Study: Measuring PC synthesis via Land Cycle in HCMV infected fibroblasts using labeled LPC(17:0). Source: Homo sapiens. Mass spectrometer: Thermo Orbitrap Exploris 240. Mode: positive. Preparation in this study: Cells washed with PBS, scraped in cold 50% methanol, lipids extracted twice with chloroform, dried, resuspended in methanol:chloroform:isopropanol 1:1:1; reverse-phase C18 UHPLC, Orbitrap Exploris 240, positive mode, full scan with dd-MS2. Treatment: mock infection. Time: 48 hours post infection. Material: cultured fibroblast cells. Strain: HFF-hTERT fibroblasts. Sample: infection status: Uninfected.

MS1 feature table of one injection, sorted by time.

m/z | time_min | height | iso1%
842.3978 | 1.52 | 1.5e5 | -
355.0626 | 1.52 | 1.2e5 | -
274.2741 | 1.53 | 5.7e4 | -
1288.2431 | 1.54 | 1.2e5 | -
722.4864 | 1.54 | 1.1e5 | -
1307.1042 | 1.54 | 1.1e5 | -
1314.0551 | 1.54 | 9.7e4 | -
1368.0213 | 1.54 | 7.4e4 | -
726.4810 | 1.54 | 7.3e4 | -
761.6597 | 1.54 | 7.1e4 | -
432.2804 | 1.54 | 6.8e4 | -
811.4590 | 1.54 | 6.2e4 | -
799.5508 | 1.54 | 5.9e4 | -
1275.3749 | 1.54 | 5.5e4 | -
951.3637 | 1.54 | 5.1e4 | -
411.1221 | 1.55 | 1.4e5 | -
788.4336 | 1.55 | 1.3e5 | -
1302.1489 | 1.55 | 1.1e5 | -
1294.1621 | 1.55 | 1.0e5 | -
1299.1160 | 1.55 | 9.2e4 | -
476.3066 | 1.55 | 8.0e4 | -
1279.2949 | 1.55 | 6.6e4 | -
241.2037 | 1.55 | 5.3e4 | -
388.2543 | 1.56 | 6.0e4 | -
241.0683 | 1.57 | 1.2e5 | -
327.2279 | 1.58 | 1.3e5 | -
225.0733 | 1.58 | 1.0e5 | -
232.0919 | 1.59 | 8.9e4 | -
648.3804 | 1.59 | 5.5e4 | -
226.9516 | 1.59 | 5.4e4 | -
356.2796 | 1.60 | 2.2e5 | -
216.9228 | 1.60 | 6.3e4 | -
510.9854 | 1.60 | 5.6e4 | -
215.1253 | 1.61 | 6.1e4 | -
344.2279 | 1.61 | 5.8e4 | -
414.0371 | 1.61 | 5.4e4 | -
448.1320 | 1.61 | 5.2e4 | -
255.0839 | 1.62 | 1.2e5 | -
238.1413 | 1.63 | 4.2e5 | -
470.1138 | 1.63 | 1.8e5 | -
267.0326 | 1.63 | 1.4e5 | -
265.1046 | 1.63 | 5.9e4 | -
311.1466 | 1.63 | 5.9e4 | -
229.1411 | 1.63 | 5.4e4 | -
367.1322 | 1.64 | 3.5e5 | -
257.0997 | 1.64 | 1.4e5 | -
273.1672 | 1.64 | 1.2e5 | -
253.1047 | 1.64 | 9.9e4 | -
211.0940 | 1.64 | 7.6e4 | -
209.0784 | 1.64 | 7.4e4 | -
310.1302 | 1.64 | 6.3e4 | -
564.3591 | 1.66 | 9.2e4 | -
224.0893 | 1.66 | 6.5e4 | -
251.0891 | 1.66 | 6.4e4 | -
514.1400 | 1.66 | 6.2e4 | -
802.5056 | 1.66 | 5.6e4 | -
705.1796 | 1.67 | 1.1e5 | -
483.2717 | 1.67 | 8.2e4 | -
243.1064 | 1.67 | 5.2e4 | -
211.1134 | 1.68 | 2.6e5 | -
452.9820 | 1.68 | 6.4e4 | -
469.1105 | 1.69 | 7.0e5 | -
617.1266 | 1.69 | 3.1e5 | -
277.0683 | 1.70 | 8.2e4 | -
266.1363 | 1.70 | 6.6e4 | -
255.1203 | 1.70 | 5.7e4 | -
451.0187 | 1.70 | 5.2e4 | -
281.0482 | 1.71 | 1.7e5 | -
239.0889 | 1.71 | 1.3e5 | -
306.0170 | 1.71 | 8.7e4 | -
322.9373 | 1.71 | 7.1e4 | -
257.0315 | 1.71 | 6.1e4 | -
658.2031 | 1.71 | 5.9e4 | -
410.9355 | 1.72 | 1.6e5 | -
493.0654 | 1.72 | 9.8e4 | -
578.1376 | 1.72 | 9.6e4 | -
304.9268 | 1.72 | 7.9e4 | -
207.1016 | 1.72 | 6.8e4 | -
732.0632 | 1.72 | 6.2e4 | -
661.1528 | 1.73 | 3.4e5 | -
224.1257 | 1.73 | 3.2e5 | 14
213.0245 | 1.73 | 2.9e5 | -
425.0843 | 1.73 | 2.5e5 | 30
252.1569 | 1.73 | 2.2e5 | -
295.0640 | 1.73 | 2.1e5 | -
241.1046 | 1.73 | 2.1e5 | -
700.2239 | 1.73 | 1.4e5 | 41
227.0401 | 1.73 | 1.2e5 | -
425.0417 | 1.73 | 9.9e4 | -
309.0797 | 1.73 | 8.4e4 | -
357.0881 | 1.73 | 6.9e4 | -
382.2203 | 1.73 | 5.7e4 | -
285.1310 | 1.73 | 5.6e4 | -
266.1726 | 1.74 | 4.6e5 | 14
225.1096 | 1.74 | 1.5e5 | -
331.2091 | 1.74 | 1.0e5 | -
389.1143 | 1.74 | 9.0e4 | -
259.1152 | 1.74 | 8.0e4 | -
267.1205 | 1.74 | 7.9e4 | -
566.0874 | 1.74 | 7.2e4 | -
